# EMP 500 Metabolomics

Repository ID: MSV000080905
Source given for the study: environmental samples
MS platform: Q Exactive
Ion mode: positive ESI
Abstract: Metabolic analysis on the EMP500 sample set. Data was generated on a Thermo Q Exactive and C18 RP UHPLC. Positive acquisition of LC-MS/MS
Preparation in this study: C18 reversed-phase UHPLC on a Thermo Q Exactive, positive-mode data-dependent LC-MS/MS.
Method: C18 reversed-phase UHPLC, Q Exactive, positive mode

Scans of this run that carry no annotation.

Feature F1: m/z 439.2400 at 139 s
439.2431 999
421.2369 35
407.2168 298
318.0791 26
192.1549 24
181.0975 35
155.0816 655
95.0491 30
86.0965 27
76.9076 21
72.0812 24

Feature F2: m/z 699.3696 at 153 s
699.3693 207
181.0971 117
156.0848 15
155.0816 999
136.0620 29
119.0859 10
97.0287 12
95.0605 35
91.0392 12
85.0285 13
81.0702 18

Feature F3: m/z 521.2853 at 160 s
521.2853 718
484.5231 16
451.2059 23
390.3992 20
197.0913 29
195.0771 19
170.0918 24
156.0846 20
155.0815 999
136.0616 56
123.0804 22
111.0439 18
110.0710 16
109.1013 35
109.0763 18
105.0701 21
85.0284 24
81.0699 30
79.0545 22
78.9053 15
71.0857 17

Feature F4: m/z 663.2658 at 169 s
495.1886 16
337.1392 125
327.1333 156
320.1315 73
319.1286 999
310.0883 14
309.1252 32
302.1222 71
301.1176 936
299.1381 18
295.1067 73
283.1073 19
273.1229 50
269.1744 36
267.1127 33
260.1107 20
259.1335 16
259.1073 433
259.0794 18
256.0968 15
255.1132 17
229.1437 16
179.0484 13
159.1169 15
155.0812 44
150.0555 13
111.0805 17
109.1011 40

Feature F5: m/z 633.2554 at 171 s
597.2330 26
529.2446 15
313.1183 58
304.1361 35
303.1334 342
296.1103 10
295.1071 119
285.1229 75
270.1308 89
269.1284 999
267.1129 26
243.1123 93
241.1338 74
227.1180 12
193.1225 12
155.0818 13

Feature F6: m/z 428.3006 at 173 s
351.2164 999
333.2075 595
315.1958 388
297.1868 135
284.1853 944
251.0538 138
242.1743 105
219.1754 314
203.1070 225
189.1284 120
187.1127 110
185.0960 159
161.0964 338
149.0967 142
133.1014 312
131.0863 105
121.1011 137
117.0700 105
107.0857 106
105.0701 117
100.0757 658
95.0494 102
91.0545 247
85.1017 120
81.0704 138
71.0860 107
67.0547 119
59.0609 105

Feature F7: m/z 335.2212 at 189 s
318.2429 871
317.2105 611
299.1998 913
169.1006 434
159.1172 422
151.1119 560
147.1167 524
145.1015 510
143.1179 860
143.0856 500
133.1011 680
131.0855 572
129.0697 431
128.1070 999
119.0856 918
117.0701 485
109.1013 533
107.0856 738
105.0698 794
100.1121 491
99.0803 429
95.0856 649
93.0699 897
91.0542 932
81.0700 928
79.0544 652
71.0859 637
67.0545 698

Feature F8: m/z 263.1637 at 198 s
263.1617 999
245.1533 128
221.1331 79
207.1175 57
203.1436 97
189.0915 87
185.1328 96
171.1171 65
161.0960 113
159.1172 36
157.1019 96
147.1173 37
147.0802 110
143.0858 255
135.0805 122
133.1012 130
121.1016 69
121.0653 95
119.0855 164
109.0654 85
105.0703 96
95.0856 60
93.0703 115
91.0544 84
81.0701 175
79.0546 72
72.0813 61
69.0703 60

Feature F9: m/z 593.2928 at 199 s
593.2932 999
495.2227 20
431.2422 34
337.2115 13
331.0996 49
293.2108 46
280.9777 137
275.1993 16
185.0423 18
181.0976 58
156.0849 51
155.0816 724
154.0737 156
147.1175 25
130.0495 18
121.1015 14
117.0701 14
111.0814 15
109.0648 14
99.0803 17
95.0604 54
93.0698 20
83.0855 22
81.0699 19
79.0542 18
71.0857 22
67.0545 15
55.0546 16

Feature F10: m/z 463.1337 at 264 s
215.1434 396
203.1426 308
201.1282 375
191.1429 314
171.1173 443
169.1011 331
151.1118 821
145.1010 312
145.0652 309
143.0855 335
141.0701 450
133.0646 414
131.0857 691
129.0698 551
121.0646 519
119.0856 416
117.0700 999
111.0805 556
109.0651 353
107.0858 330
107.0490 507
105.0701 645
99.0804 653
95.0492 584
93.0700 512
91.0543 700
79.0544 556
71.0858 995

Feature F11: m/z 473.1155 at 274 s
394.3089 57
346.2114 701
345.2028 492
332.1910 75
331.1873 999
317.1707 67
316.1618 60
315.1930 640
278.1486 107
277.1405 682
276.1334 128
263.1243 135
261.1109 77
231.1359 106
217.1201 279
206.1268 420
205.1200 253
203.1042 295
191.1046 128
189.0891 62
165.0887 117
164.0814 52
163.0733 85
150.0653 82
136.0500 96
135.0418 748
117.0690 59
110.0339 113

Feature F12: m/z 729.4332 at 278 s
729.4332 187
436.2574 48
421.2379 38
405.2417 31
396.2265 92
383.2168 91
382.2112 999
373.2320 39
355.1866 47
353.2101 104
339.1935 105
337.1790 47
302.1484 550
287.1585 29
287.1248 88
274.1536 344
273.1458 844
270.1992 53
261.1476 82
259.1295 84
248.1390 89
231.1354 40
192.1121 225
191.1041 191
177.0885 323
149.0935 177
133.0261 36
109.1008 30

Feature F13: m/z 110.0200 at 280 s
97.0096 40
96.0093 102
93.0040 10
90.9477 24
88.0042 70
87.0041 999
86.0065 33
77.9989 77
72.9373 27

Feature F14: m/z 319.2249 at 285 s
319.2244 999
301.2152 121
217.1587 138
189.1638 213
189.1277 97
173.0965 95
171.1172 140
149.0964 135
133.1012 112
131.0856 150
129.0699 125
119.0856 207
117.0699 99
115.0391 89
113.0961 183
107.0855 101
105.0699 252
97.0649 128
95.0856 150
93.0698 147
91.0542 228
87.0441 226
85.1012 273
81.0700 192
79.0544 134
71.0858 91
67.0545 127
57.0703 96

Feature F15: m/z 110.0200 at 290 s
97.0095 64
96.0093 107
90.9476 22
88.0042 100
87.0041 999
86.0064 33
77.9988 72
72.9373 24

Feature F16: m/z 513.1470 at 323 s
355.2266 72
329.2078 90
238.1444 65
206.1277 999
200.1283 47
191.1039 274
165.0878 65
137.8336 45
136.0500 230
127.0383 58
80.9479 145
64.9779 55
52.0131 39

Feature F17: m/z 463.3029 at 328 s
463.3030 999
427.3530 8
426.3503 12
419.0900 7
388.2978 9
166.0927 7
165.0911 116
164.0835 16
149.8293 6
89.0601 7
82.9452 8
80.9480 7

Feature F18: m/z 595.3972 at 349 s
595.3974 999
444.6575 15
324.1873 14
317.1725 332
289.1733 21
264.7476 13
133.0260 14
80.9480 26
59.0608 56

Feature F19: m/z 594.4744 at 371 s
466.0874 21
311.3179 25
310.3084 145
295.1893 33
278.1840 37
277.1793 398
255.1615 32
238.1462 19
222.1576 91
221.1749 36
221.1538 999
185.0607 22
181.1588 29
135.0816 38
90.0730 19
54.9563 16

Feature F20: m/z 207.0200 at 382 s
190.0981 20
184.0018 94
166.0978 198
165.9908 53
165.1138 999
156.9909 23
149.0710 84
148.0870 180
133.9747 228
126.0669 16
125.0713 17
124.0872 153
116.9720 17
115.9642 670
89.0598 13
84.0443 15
83.0606 143
80.1164 12
73.0651 35
61.9640 14

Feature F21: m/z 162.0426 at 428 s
162.0427 999
140.0824 16
139.0267 919
135.0917 13
122.0837 18
122.0713 47
122.0004 36
121.0759 18
121.0161 795
103.0389 30
98.0001 52
94.0651 9
90.9765 19
60.0811 10

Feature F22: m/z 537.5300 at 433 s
366.1925 35
299.3059 193
283.2811 42
282.2787 999
281.2955 322
64.9776 33

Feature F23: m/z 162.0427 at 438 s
162.0428 999
145.0761 13
140.0816 23
139.0267 906
135.0918 29
134.0713 13
123.0788 16
122.0839 30
122.0714 84
122.0004 57
121.0761 63
121.0162 808
116.0710 16
103.0389 16
102.0913 18
98.0004 29
92.8969 11
90.9768 131
80.0498 12
70.8988 10
64.9271 11

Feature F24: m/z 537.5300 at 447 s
486.7883 53
299.3050 174
283.2819 56
282.2787 999
281.2950 213
173.8002 41
145.1490 37
144.1800 38
133.9228 41
90.9765 40

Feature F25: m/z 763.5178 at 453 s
102.0744 15
101.0710 999
60.0447 119
59.0608 406

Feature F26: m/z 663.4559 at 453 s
634.6979 78
607.3932 313
551.3271 577
546.1235 70
496.2655 74
495.2645 999
439.2035 699
411.4555 71
383.1406 534
327.0782 138
234.8482 64
64.9779 68
57.0704 244
50.9547 53

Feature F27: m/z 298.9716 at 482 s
253.2887 16
238.1909 15
234.9418 19
230.9849 36
202.7854 17
184.8889 123
162.9978 999
104.0085 21
95.0104 29
90.9767 433
87.9770 58
87.0442 30

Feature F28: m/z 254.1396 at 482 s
254.1403 999
224.2832 51
215.2721 46
213.1137 44
212.0415 76
199.2242 46
185.8885 67
172.0876 56
118.9720 103
110.8742 37
87.0442 334
74.9309 47
64.9778 47
55.0798 37
50.0378 41

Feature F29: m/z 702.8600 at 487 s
683.6436 45
515.0610 40
362.9271 156
226.9517 999
226.1960 42
186.8644 36
158.9640 738
94.9359 31
90.9767 522
64.9778 35

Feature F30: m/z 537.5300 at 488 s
537.5354 26
467.7663 17
310.3119 17
299.3055 265
283.2822 73
282.2787 999
281.2948 293
254.2471 18
170.0378 14
149.8374 14
80.9479 20
57.9653 12

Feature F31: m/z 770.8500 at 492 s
430.9139 70
362.9265 168
294.9383 37
227.9549 20
226.9516 999
158.9642 501
90.9766 436

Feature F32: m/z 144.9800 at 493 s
144.9821 38
122.9701 12
121.9662 999
120.9649 13
118.9675 20
116.9719 30
103.9555 109
100.1120 19
85.0398 15
62.9294 187
59.0608 105

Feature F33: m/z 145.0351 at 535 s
138.9913 13
127.0388 14
122.0192 307
121.9663 40
120.9808 120
118.9673 17
102.9702 252
99.0441 51
97.0077 20
86.9557 15
85.9632 27
85.0285 17
84.9598 999
71.0493 14
69.0339 15
56.9652 41

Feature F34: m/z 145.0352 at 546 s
127.0388 11
125.9863 11
122.0193 391
121.9662 39
120.9809 108
118.9675 10
102.9703 241
99.0441 42
97.0077 29
85.9632 29
85.0398 11
85.0284 16
84.9598 999
71.0495 10
69.0338 13
56.9653 33

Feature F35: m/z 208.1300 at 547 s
208.1328 285
203.9384 32
184.9687 163
162.0073 44
161.0108 25
149.0597 354
143.9969 529
125.9867 186
120.9807 97
107.0492 30
102.9703 170
84.9598 999
71.0859 25
58.0657 27

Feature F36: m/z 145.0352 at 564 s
135.0075 14
122.0193 511
121.9663 39
120.9809 110
102.9703 234
99.0441 40
97.0077 38
85.9632 26
85.0286 15
84.9598 999
71.0495 11
69.0338 13
56.9652 38
